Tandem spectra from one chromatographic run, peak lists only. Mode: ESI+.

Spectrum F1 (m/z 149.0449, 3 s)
BIG PEAKS, > 30 %	73.0474, 75.0267, 91.0579, 93.0371, 121.0286, 149.0445
MID-SIZE PEAKS, 10–30 %	115.9705, 138.9872

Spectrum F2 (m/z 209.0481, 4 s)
BIG PEAKS, > 30 %	203.9390
MID-SIZE PEAKS, 10–30 %	173.1736, 185.9266, 209.0467

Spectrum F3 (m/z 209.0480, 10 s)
BIG PEAKS, > 30 %	203.9387
MID-SIZE PEAKS, 10–30 %	172.1811, 185.9270, 189.8498, 209.0442

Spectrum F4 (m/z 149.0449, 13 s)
BIG PEAKS, > 30 %	73.0475, 75.0267, 91.0579, 93.0374, 149.0445
MID-SIZE PEAKS, 10–30 %	115.9706, 116.9670, 121.0285

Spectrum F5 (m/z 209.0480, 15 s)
BIG PEAKS, > 30 %	203.9379
MID-SIZE PEAKS, 10–30 %	63.9731, 185.9281

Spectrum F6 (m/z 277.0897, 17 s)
BIG PEAKS, > 30 %	277.0894
MID-SIZE PEAKS, 10–30 %	221.1447, 221.1691
SMALL PEAKS, ≤ 10 %	208.8791, 209.2514

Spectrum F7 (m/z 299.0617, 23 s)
BIG PEAKS, > 30 %	299.0620
MID-SIZE PEAKS, 10–30 %	283.0304
SMALL PEAKS, ≤ 10 %	54.9307, 94.1012, 109.1429, 266.9989, 285.0279

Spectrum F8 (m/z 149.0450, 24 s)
BIG PEAKS, > 30 %	73.0475, 91.0579, 93.0369, 121.0289, 149.0453
MID-SIZE PEAKS, 10–30 %	67.9436, 75.0266, 97.0079

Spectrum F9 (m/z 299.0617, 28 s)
BIG PEAKS, > 30 %	299.0617
MID-SIZE PEAKS, 10–30 %	220.1824, 283.0288, 285.0298
SMALL PEAKS, ≤ 10 %	178.0323, 220.1518, 266.9990, 280.9609, 281.0514

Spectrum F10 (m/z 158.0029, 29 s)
BIG PEAKS, > 30 %	97.0080, 125.0027
MID-SIZE PEAKS, 10–30 %	106.9923
SMALL PEAKS, ≤ 10 %	72.0814, 78.9976

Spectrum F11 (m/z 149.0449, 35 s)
BIG PEAKS, > 30 %	73.0475, 75.0266, 91.0581, 93.0374, 121.0285, 149.0451
MID-SIZE PEAKS, 10–30 %	59.0108, 121.0387

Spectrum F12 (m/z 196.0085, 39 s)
BIG PEAKS, > 30 %	130.9820, 171.0131, 172.9924
MID-SIZE PEAKS, 10–30 %	55.9352, 116.9662, 142.9822, 144.9970, 153.9981
SMALL PEAKS, ≤ 10 %	80.9457, 122.0601, 131.9537, 139.9828, 154.9814, 156.9975, 165.9972

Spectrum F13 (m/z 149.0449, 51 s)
BIG PEAKS, > 30 %	73.0473, 91.0578, 93.0367, 121.0284, 149.0445
MID-SIZE PEAKS, 10–30 %	75.0268, 115.9703, 121.0385
SMALL PEAKS, ≤ 10 %	79.9499, 145.1226

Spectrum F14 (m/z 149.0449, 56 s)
BIG PEAKS, > 30 %	73.0474, 91.0580, 93.0369, 121.0283, 149.0447
MID-SIZE PEAKS, 10–30 %	75.0267, 115.9701, 116.9666, 133.0138, 138.9861

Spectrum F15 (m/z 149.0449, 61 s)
BIG PEAKS, > 30 %	73.0473, 91.0580, 93.0369, 149.0450
MID-SIZE PEAKS, 10–30 %	75.0270, 115.9699, 116.9666, 121.0285, 138.9865

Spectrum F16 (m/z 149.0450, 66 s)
BIG PEAKS, > 30 %	73.0474, 75.0270, 91.0579, 93.0373, 115.9703, 121.0286, 149.0449
MID-SIZE PEAKS, 10–30 %	79.9491, 79.9999, 116.9663, 132.0633, 138.9858

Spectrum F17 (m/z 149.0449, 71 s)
BIG PEAKS, > 30 %	73.0473, 91.0578, 93.0374, 121.0285, 149.0443
MID-SIZE PEAKS, 10–30 %	65.0392, 75.0267, 115.9700, 121.0382, 138.9858
SMALL PEAKS, ≤ 10 %	63.8889, 79.9491, 116.9663

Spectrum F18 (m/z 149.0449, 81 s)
BIG PEAKS, > 30 %	73.0474, 75.0267, 91.0579, 93.0373, 149.0450
MID-SIZE PEAKS, 10–30 %	79.9494, 115.9704, 116.9657, 121.0285
SMALL PEAKS, ≤ 10 %	65.9274, 138.9858

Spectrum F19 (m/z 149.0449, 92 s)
BIG PEAKS, > 30 %	73.0475, 75.0265, 91.0580, 93.0371, 115.9701, 121.0286, 149.0443
MID-SIZE PEAKS, 10–30 %	116.9665, 138.9863
SMALL PEAKS, ≤ 10 %	56.9268, 114.0741

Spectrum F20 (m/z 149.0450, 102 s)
BIG PEAKS, > 30 %	73.0475, 91.0579, 93.0373, 115.9703, 149.0447
MID-SIZE PEAKS, 10–30 %	65.0389, 75.0268, 116.9662, 121.0283, 129.1318
SMALL PEAKS, ≤ 10 %	80.8775, 121.0391

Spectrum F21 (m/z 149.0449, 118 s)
BIG PEAKS, > 30 %	73.0475, 75.0267, 91.0579, 93.0370, 121.0285, 149.0445
MID-SIZE PEAKS, 10–30 %	53.9506, 65.0391, 79.9494, 115.9702, 116.9663, 138.9858

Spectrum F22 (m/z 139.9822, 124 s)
BIG PEAKS, > 30 %	116.9663, 139.9821
MID-SIZE PEAKS, 10–30 %	80.9456
SMALL PEAKS, ≤ 10 %	98.9560

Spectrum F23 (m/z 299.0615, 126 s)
BIG PEAKS, > 30 %	299.0612
MID-SIZE PEAKS, 10–30 %	220.1770, 283.0296
SMALL PEAKS, ≤ 10 %	52.9090, 91.0580, 156.1347, 255.7915, 285.0286

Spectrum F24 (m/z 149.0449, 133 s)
BIG PEAKS, > 30 %	73.0473, 75.0269, 91.0579, 93.0372, 149.0444
MID-SIZE PEAKS, 10–30 %	115.9699, 116.9663, 121.0285
SMALL PEAKS, ≤ 10 %	73.9208, 121.0385

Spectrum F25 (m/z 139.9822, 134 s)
BIG PEAKS, > 30 %	116.9663, 139.9823
MID-SIZE PEAKS, 10–30 %	80.9456
SMALL PEAKS, ≤ 10 %	74.0970, 98.9562

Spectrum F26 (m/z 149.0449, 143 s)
BIG PEAKS, > 30 %	73.0473, 75.0267, 91.0579, 93.0372, 121.0281, 149.0447
MID-SIZE PEAKS, 10–30 %	115.9701, 116.9663, 138.9722, 138.9863

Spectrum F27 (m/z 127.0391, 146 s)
BIG PEAKS, > 30 %	127.0391
MID-SIZE PEAKS, 10–30 %	71.0497, 109.0287
SMALL PEAKS, ≤ 10 %	53.0393, 55.0186, 57.0340, 81.0339, 86.0968, 99.0443, 116.9664

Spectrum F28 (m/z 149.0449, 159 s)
BIG PEAKS, > 30 %	73.0473, 75.0266, 91.0578, 93.0368, 121.0288, 149.0442
MID-SIZE PEAKS, 10–30 %	115.9703, 116.9658, 130.1412

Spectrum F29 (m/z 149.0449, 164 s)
BIG PEAKS, > 30 %	73.0475, 91.0579, 93.0372, 149.0445
MID-SIZE PEAKS, 10–30 %	75.0269, 111.1519, 115.9705, 121.0286, 121.0387

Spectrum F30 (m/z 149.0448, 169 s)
BIG PEAKS, > 30 %	73.0473, 75.0267, 91.0578, 93.0372, 115.9702, 121.0284, 149.0446
MID-SIZE PEAKS, 10–30 %	65.0391, 138.9859

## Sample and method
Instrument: Q Exactive HF
Sample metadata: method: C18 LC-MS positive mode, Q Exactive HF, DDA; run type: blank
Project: Botrytis-Bacillus - Interaction
Accession: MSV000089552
